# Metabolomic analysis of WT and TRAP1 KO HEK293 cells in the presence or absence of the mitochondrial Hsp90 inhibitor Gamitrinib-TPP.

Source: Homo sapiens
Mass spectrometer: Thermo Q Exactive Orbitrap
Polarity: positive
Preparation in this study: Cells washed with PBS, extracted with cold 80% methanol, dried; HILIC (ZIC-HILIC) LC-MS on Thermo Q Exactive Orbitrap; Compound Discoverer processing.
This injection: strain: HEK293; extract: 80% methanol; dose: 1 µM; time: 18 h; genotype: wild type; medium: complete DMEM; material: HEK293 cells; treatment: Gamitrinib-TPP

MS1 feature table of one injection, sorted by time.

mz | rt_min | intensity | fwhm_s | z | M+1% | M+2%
653.128 | 11.50 | 1.1e5 | 12 | - | - | -
155.118 | 11.50 | 8.9e4 | 36 | - | - | -
199.180 | 11.50 | 8.2e4 | 17 | - | - | -
330.052 | 11.50 | 6.2e4 | 13 | - | - | -
389.121 | 11.50 | 6.2e4 | 9 | - | - | -
346.036 | 11.50 | 3.7e4 | 12 | - | - | -
428.179 | 11.52 | 2.1e5 | 11 | - | - | -
427.106 | 11.52 | 1.8e5 | 11 | - | - | -
535.121 | 11.52 | 1.5e5 | 12 | - | - | -
395.161 | 11.52 | 1.4e5 | 9 | - | - | -
272.171 | 11.52 | 1.0e5 | 15 | - | - | -
111.055 | 11.52 | 9.0e4 | 8 | - | - | -
573.105 | 11.52 | 5.8e4 | 9 | - | - | -
184.063 | 11.54 | 2.9e5 | 19 | - | - | -
125.000 | 11.54 | 2.4e5 | 17 | - | - | -
202.180 | 11.54 | 1.7e5 | 486 | - | - | -
99.055 | 11.54 | 8.6e4 | 43 | - | - | -
596.161 | 11.54 | 8.1e4 | 5 | - | - | -
298.097 | 11.54 | 7.5e4 | 8 | - | - | -
128.143 | 11.54 | 7.0e4 | 222 | - | - | -
138.055 | 11.54 | 5.4e4 | 13 | - | - | -
126.066 | 11.54 | 3.6e4 | 13 | - | - | -
433.204 | 11.54 | 3.1e4 | 12 | - | - | -
391.284 | 11.56 | 1.4e5 | 484 | - | - | -
151.096 | 11.56 | 1.1e5 | 15 | - | - | -
477.113 | 11.56 | 6.0e4 | 15 | - | - | -
128.107 | 11.58 | 1.9e5 | 46 | - | - | -
214.091 | 11.58 | 1.6e5 | 18 | - | - | -
80.049 | 11.58 | 1.5e5 | 29 | - | - | -
490.176 | 11.58 | 1.4e5 | 12 | - | - | -
194.118 | 11.58 | 1.4e5 | 487 | - | - | -
562.200 | 11.58 | 1.1e5 | 9 | - | - | -
130.059 | 11.58 | 8.7e4 | 7 | - | - | -
258.091 | 11.58 | 7.4e4 | 11 | - | - | -
158.081 | 11.58 | 6.8e4 | 9 | - | - | -
613.159 | 11.58 | 3.2e4 | 14 | - | - | -
111.092 | 11.58 | 2.9e4 | 8 | - | - | -
166.026 | 11.60 | 1.4e5 | 20 | - | - | -
247.166 | 11.60 | 1.3e5 | 156 | - | - | -
194.084 | 11.60 | 1.2e5 | 20 | - | - | -
111.055 | 11.60 | 1.2e5 | 17 | - | - | -
258.110 | 11.60 | 1.2e5 | 14 | - | - | -
252.083 | 11.60 | 8.0e4 | 18 | - | - | -
117.102 | 11.60 | 2.8e4 | 12 | - | - | -
353.108 | 11.62 | 3.0e5 | 19 | - | - | -
130.043 | 11.62 | 1.6e5 | 14 | - | - | -
98.984 | 11.62 | 9.8e4 | 19 | - | - | -
125.090 | 11.62 | 8.0e4 | 141 | - | - | -
138.091 | 11.62 | 7.8e4 | 480 | - | - | -
189.087 | 11.64 | 2.1e5 | 16 | - | - | -
639.121 | 11.64 | 1.7e5 | 13 | - | - | -
166.086 | 11.64 | 1.5e5 | 185 | - | - | -
405.197 | 11.64 | 1.2e5 | 12 | - | - | -
264.054 | 11.64 | 9.9e4 | 20 | - | - | -
263.049 | 11.66 | 1.4e5 | 22 | - | - | -
722.194 | 11.66 | 1.1e5 | 9 | - | - | -
85.028 | 11.66 | 1.1e5 | 13 | - | - | -
75.031 | 11.66 | 9.9e4 | 7 | - | - | -
124.039 | 11.66 | 7.6e4 | 23 | - | - | -
164.074 | 11.66 | 4.2e4 | 14 | - | - | -
74.023 | 11.66 | 3.3e4 | 12 | - | - | -
362.010 | 11.66 | 2.9e4 | 13 | - | - | -
103.062 | 11.66 | 2.9e4 | 18 | - | - | -
359.148 | 11.68 | 1.1e5 | 11 | - | - | -
276.119 | 11.68 | 1.0e5 | 13 | - | - | -
108.081 | 11.68 | 9.8e4 | 448 | - | - | -
249.108 | 11.68 | 9.6e4 | 6 | - | - | -
305.101 | 11.68 | 9.4e4 | 11 | - | - | -
193.028 | 11.68 | 8.4e4 | 14 | - | - | -
94.053 | 11.68 | 7.3e4 | 17 | - | - | -
422.127 | 11.68 | 7.0e4 | 11 | - | - | -
206.048 | 11.68 | 3.9e4 | 9 | - | - | -
100.112 | 11.68 | 3.4e4 | 43 | - | - | -
464.136 | 11.68 | 2.7e4 | 11 | - | - | -
92.011 | 11.68 | 2.2e4 | 7 | - | - | -
172.060 | 11.70 | 2.9e5 | 15 | - | - | -
166.098 | 11.70 | 1.7e5 | 110 | - | - | -
619.106 | 11.70 | 1.4e5 | 11 | - | - | -
457.110 | 11.70 | 1.2e5 | 8 | - | - | -
178.024 | 11.70 | 9.7e4 | 20 | - | - | -
641.087 | 11.70 | 9.6e4 | 7 | - | - | -
373.065 | 11.70 | 7.2e4 | 6 | - | - | -
495.075 | 11.70 | 7.2e4 | 12 | - | - | -
226.037 | 11.72 | 2.4e5 | 17 | - | - | -
213.098 | 11.72 | 2.4e5 | 18 | - | - | -
148.081 | 11.72 | 1.9e5 | 11 | - | - | -
326.030 | 11.72 | 1.8e5 | 13 | - | - | -
597.124 | 11.72 | 1.6e5 | 11 | - | - | -
575.141 | 11.72 | 1.4e5 | 9 | - | - | -
515.161 | 11.72 | 8.2e4 | 11 | - | - | -
230.051 | 11.72 | 7.4e4 | 15 | - | - | -
190.014 | 11.72 | 4.3e4 | 11 | - | - | -
85.052 | 11.72 | 3.8e4 | 8 | - | - | -
74.096 | 11.74 | 2.4e5 | 452 | - | - | -
317.083 | 11.74 | 2.1e5 | 17 | - | - | -
515.105 | 11.74 | 1.9e5 | 14 | - | - | -
339.077 | 11.74 | 1.9e5 | 15 | - | - | -
284.032 | 11.74 | 1.9e5 | 20 | - | - | -
375.090 | 11.74 | 1.6e5 | 17 | - | - | -
479.091 | 11.74 | 1.1e5 | 8 | - | - | -
348.012 | 11.74 | 9.8e4 | 7 | - | - | -
127.073 | 11.74 | 9.5e4 | 12 | - | - | -
471.182 | 11.74 | 8.4e4 | 8 | - | - | -
199.180 | 11.74 | 4.9e4 | 5 | - | - | -
252.054 | 11.76 | 1.1e5 | 6 | - | - | -
333.060 | 11.76 | 1.0e5 | 15 | - | - | -
370.004 | 11.76 | 1.0e5 | 12 | - | - | -
126.074 | 11.76 | 7.0e4 | 149 | - | - | -
262.151 | 11.76 | 6.4e4 | 20 | - | - | -
155.118 | 11.76 | 6.3e4 | 31 | - | - | -
480.113 | 11.76 | 5.8e4 | 7 | - | - | -
361.059 | 11.78 | 2.1e5 | 13 | 1 | 26 | -
293.084 | 11.78 | 1.2e5 | 13 | - | - | -
186.016 | 11.78 | 1.1e5 | 11 | - | - | -
136.076 | 11.78 | 1.0e5 | 485 | - | - | -
501.073 | 11.78 | 9.2e4 | 11 | - | - | -
195.123 | 11.78 | 8.1e4 | 301 | - | - | -
323.181 | 11.78 | 6.9e4 | 12 | - | - | -
414.030 | 11.78 | 6.1e4 | 6 | - | - | -
172.170 | 11.78 | 5.3e4 | 434 | - | - | -
289.162 | 11.78 | 4.3e4 | 13 | - | - | -
276.048 | 11.78 | 4.0e4 | 6 | - | - | -
335.064 | 11.78 | 2.2e4 | 5 | - | - | -
148.079 | 11.80 | 2.4e5 | 26 | - | - | -
229.227 | 11.80 | 1.5e5 | 485 | - | - | -
184.059 | 11.80 | 7.8e4 | 7 | - | - | -
339.065 | 11.80 | 6.9e4 | 12 | - | - | -
383.041 | 11.80 | 6.6e4 | 7 | - | - | -
152.071 | 11.80 | 6.4e4 | 434 | - | - | -
126.091 | 11.80 | 4.8e4 | 434 | - | - | -
233.051 | 11.80 | 4.7e4 | 7 | - | - | -
234.145 | 11.80 | 4.3e4 | 16 | - | - | -
397.072 | 11.80 | 4.3e4 | 12 | - | - | -
269.074 | 11.80 | 4.1e4 | 8 | - | - | -
139.087 | 11.80 | 4.0e4 | 41 | - | - | -
159.076 | 11.80 | 4.0e4 | 13 | - | - | -
114.055 | 11.80 | 3.8e4 | 42 | - | - | -
169.079 | 11.80 | 3.5e4 | 434 | - | - | -
123.092 | 11.80 | 3.0e4 | 433 | - | - | -
207.998 | 11.82 | 8.5e4 | 19 | - | - | -
201.087 | 11.82 | 6.3e4 | 9 | - | - | -
158.081 | 11.82 | 5.0e4 | 437 | - | - | -
144.138 | 11.82 | 4.6e4 | 42 | - | - | -
493.163 | 11.82 | 3.7e4 | 12 | - | - | -
124.059 | 11.82 | 3.5e4 | 45 | - | - | -
389.121 | 11.82 | 3.3e4 | 14 | - | - | -
274.068 | 11.82 | 3.1e4 | 6 | - | - | -
228.232 | 11.82 | 3.0e4 | 26 | - | - | -
127.050 | 11.82 | 2.6e4 | 431 | - | - | -
294.129 | 11.82 | 2.6e4 | 5 | - | - | -
84.056 | 11.82 | 2.4e4 | 116 | - | - | -
661.103 | 11.82 | 2.3e4 | 6 | - | - | -
768.122 | 11.84 | 9.9e4 | 16 | - | - | -
347.167 | 11.84 | 7.4e4 | 12 | - | - | -
214.006 | 11.84 | 6.9e4 | 27 | - | - | -
139.050 | 11.84 | 5.2e4 | 87 | - | - | -
232.101 | 11.84 | 4.8e4 | 11 | - | - | -
106.086 | 11.84 | 4.5e4 | 51 | - | - | -
261.156 | 11.84 | 4.3e4 | 15 | - | - | -
175.071 | 11.84 | 3.8e4 | 13 | - | - | -
96.056 | 11.84 | 3.5e4 | 433 | - | - | -
342.070 | 11.84 | 3.0e4 | 13 | - | - | -
130.123 | 11.84 | 2.7e4 | 36 | - | - | -
108.068 | 11.84 | 2.6e4 | 36 | - | - | -
139.075 | 11.84 | 2.5e4 | 11 | - | - | -
315.079 | 11.84 | 2.4e4 | 10 | - | - | -
164.128 | 11.84 | 2.2e4 | 30 | - | - | -
610.184 | 11.84 | 2.0e4 | 11 | - | - | -
353.095 | 11.84 | 1.7e4 | 6 | - | - | -
347.043 | 11.86 | 8.0e4 | 9 | - | - | -
140.002 | 11.86 | 4.2e4 | 57 | - | - | -
169.134 | 11.86 | 3.9e4 | 436 | - | - | -
182.032 | 11.86 | 3.8e4 | 38 | - | - | -
105.074 | 11.86 | 3.7e4 | 53 | - | - | -
277.103 | 11.86 | 3.3e4 | 10 | - | - | -
133.061 | 11.86 | 3.0e4 | 36 | - | - | -
325.062 | 11.86 | 2.9e4 | 5 | - | - | -
117.066 | 11.86 | 2.8e4 | 41 | - | - | -
154.061 | 11.86 | 2.6e4 | 11 | - | - | -
200.023 | 11.86 | 2.6e4 | 56 | - | - | -
329.008 | 11.88 | 7.5e4 | 28 | - | - | -
299.085 | 11.88 | 6.5e4 | 11 | - | - | -
361.074 | 11.88 | 5.1e4 | 11 | - | - | -
394.104 | 11.88 | 4.7e4 | 17 | - | - | -
98.060 | 11.88 | 4.4e4 | 61 | - | - | -
369.025 | 11.88 | 3.4e4 | 10 | - | - | -
143.082 | 11.88 | 3.3e4 | 88 | - | - | -
472.082 | 11.88 | 2.6e4 | 15 | - | - | -
153.066 | 11.88 | 2.5e4 | 214 | - | - | -
325.049 | 11.88 | 2.3e4 | 10 | - | - | -
141.091 | 11.88 | 2.3e4 | 34 | - | - | -
168.077 | 11.88 | 2.2e4 | 99 | - | - | -
326.096 | 11.90 | 1.2e5 | 13 | - | - | -
304.114 | 11.90 | 6.9e4 | 13 | - | - | -
157.061 | 11.90 | 5.4e4 | 13 | - | - | -
193.983 | 11.90 | 5.1e4 | 11 | - | - | -
116.034 | 11.90 | 4.4e4 | 13 | - | - | -
489.114 | 11.90 | 3.9e4 | 12 | - | - | -
331.045 | 11.90 | 2.6e4 | 10 | - | - | -
156.083 | 11.90 | 2.5e4 | 16 | - | - | -
